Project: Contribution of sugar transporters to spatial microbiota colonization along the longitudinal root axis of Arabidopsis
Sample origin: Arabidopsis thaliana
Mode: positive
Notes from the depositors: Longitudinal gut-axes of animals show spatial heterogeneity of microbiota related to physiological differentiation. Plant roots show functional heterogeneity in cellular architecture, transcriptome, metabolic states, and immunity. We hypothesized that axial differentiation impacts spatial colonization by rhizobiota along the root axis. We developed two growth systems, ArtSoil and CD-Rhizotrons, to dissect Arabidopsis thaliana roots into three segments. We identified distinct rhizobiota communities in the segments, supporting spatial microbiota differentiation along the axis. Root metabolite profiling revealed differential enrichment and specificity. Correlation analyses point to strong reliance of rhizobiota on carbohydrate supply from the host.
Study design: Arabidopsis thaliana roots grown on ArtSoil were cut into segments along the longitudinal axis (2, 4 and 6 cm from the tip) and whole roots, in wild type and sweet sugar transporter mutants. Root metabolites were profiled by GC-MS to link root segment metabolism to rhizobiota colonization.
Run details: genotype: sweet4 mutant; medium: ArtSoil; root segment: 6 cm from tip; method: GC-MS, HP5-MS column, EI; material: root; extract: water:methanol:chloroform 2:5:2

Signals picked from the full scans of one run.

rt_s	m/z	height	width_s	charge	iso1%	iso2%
351	131.1	5.5e4	1	1	14	-
355	152.0	1.8e5	1	1	14	4
355	166.0	2.7e4	1	-	-	-
355	167.1	2.3e4	1	1	20	5
357	207.0	1.8e5	1	1	22	12
357	295.1	5.6e4	1	1	29	18
367	71.1	4.0e4	2	-	-	-
367	85.1	3.4e4	1	-	-	-
369	207.0	3.2e5	1	1	22	13
369	295.1	9.2e4	1	1	32	18
370	199.0	5.8e4	1	1	12	5
370	184.0	5.2e4	2	1	11	5
370	110.0	1.9e4	2	-	-	-
372	147.1	3.4e5	2	1	16	8
372	117.1	2.1e5	1	1	11	5
372	73.1	1.9e5	2	1	9	-
372	191.1	5.9e4	1	1	24	9
372	190.1	5.7e4	1	-	-	-
372	219.1	2.2e4	1	1	19	13
372	66.0	2.0e4	2	-	-	-
372	133.0	2.0e4	1	-	-	-
378	173.1	2.9e4	1	1	16	5
397	201.1	5.4e4	1	1	17	5
397	71.1	2.6e4	1	-	-	-
400	187.1	3.9e4	1	1	18	5
400	103.0	2.6e4	2	1	13	-
401	116.1	2.2e5	1	1	12	5
412	102.1	4.5e4	1	-	-	-
412	169.1	4.3e4	1	1	12	-
412	154.1	4.0e4	1	-	-	-
412	83.1	3.6e4	2	1	10	-
412	97.1	3.5e4	2	1	12	5
412	87.1	1.9e4	2	-	-	-
415	281.0	4.1e4	1	1	29	18
416	169.1	4.1e4	1	1	12	-
416	83.1	3.9e4	1	-	-	-
416	154.1	3.7e4	1	1	13	-
416	97.1	3.3e4	1	1	14	-
419	84.1	6.8e4	2	1	8	-
419	265.1	5.4e4	2	1	19	6
419	226.1	4.0e4	2	1	14	4
419	183.1	3.6e4	2	-	-	-
419	142.1	1.9e4	2	-	-	-
419	211.1	1.9e4	2	-	-	-
424	152.0	7.1e4	1	1	14	4
424	167.0	2.5e4	1	1	14	-
427	73.1	1.6e6	1	1	10	10
427	72.1	1.8e5	1	-	-	-
427	100.0	1.8e5	2	1	12	22
427	103.0	1.4e5	1	1	14	15
427	119.0	5.3e4	1	1	15	9
427	115.0	3.0e4	1	-	-	-
427	66.1	2.5e4	2	-	-	-
427	118.0	2.5e4	1	-	-	-
427	175.0	2.0e4	1	-	-	-
427	147.1	2.9e6	1	1	17	8
427	133.0	9.7e5	1	1	16	8
427	220.1	7.7e5	1	1	18	9
427	235.1	7.3e5	1	1	20	9
427	146.1	4.0e5	1	-	-	-
427	160.0	2.5e5	1	1	16	25
427	86.0	2.2e5	1	1	14	15
427	131.0	1.7e5	1	-	-	-
427	89.0	1.6e5	1	1	9	6
427	205.1	1.2e5	2	1	20	11
427	190.1	1.2e5	1	1	20	9
427	174.0	8.3e4	1	-	-	-
427	117.0	6.3e4	1	-	-	-
427	132.1	6.0e4	1	-	-	-
427	163.1	5.1e4	1	-	-	-
427	70.0	4.1e4	2	-	-	-
427	130.0	3.8e4	2	-	-	-
427	116.0	2.0e4	1	-	-	-
429	267.0	1.8e4	1	1	27	20
429	155.0	5.8e4	1	1	15	10
429	355.1	2.3e4	1	1	36	22
432	71.1	2.0e4	2	-	-	-
448	180.1	3.1e4	1	1	19	6
451	281.0	1.3e5	1	1	28	18
451	369.1	4.9e4	1	1	40	25
453	241.0	1.3e5	1	1	18	9
453	163.0	1.9e4	1	1	18	15
460	73.1	3.5e5	1	1	10	-
460	132.1	6.0e5	1	1	12	-
460	89.1	7.3e4	1	1	11	6
461	211.0	2.0e4	1	1	18	11
464	71.1	9.5e4	2	-	-	-
464	85.1	6.2e4	2	1	9	-
464	70.1	2.1e4	2	-	-	-
475	228.1	2.2e5	1	1	14	4
475	73.1	1.6e5	1	1	9	-
475	184.0	1.0e5	1	1	10	4
475	134.0	7.0e4	1	1	11	21
475	110.0	5.9e4	1	1	5	-
478	281.0	2.9e4	1	1	29	18
479	144.1	9.5e4	1	1	13	6
479	218.1	2.2e4	1	1	24	11
486	211.0	2.5e4	1	1	20	8
490	281.0	9.0e4	1	1	28	18
490	369.1	2.8e4	1	1	39	25
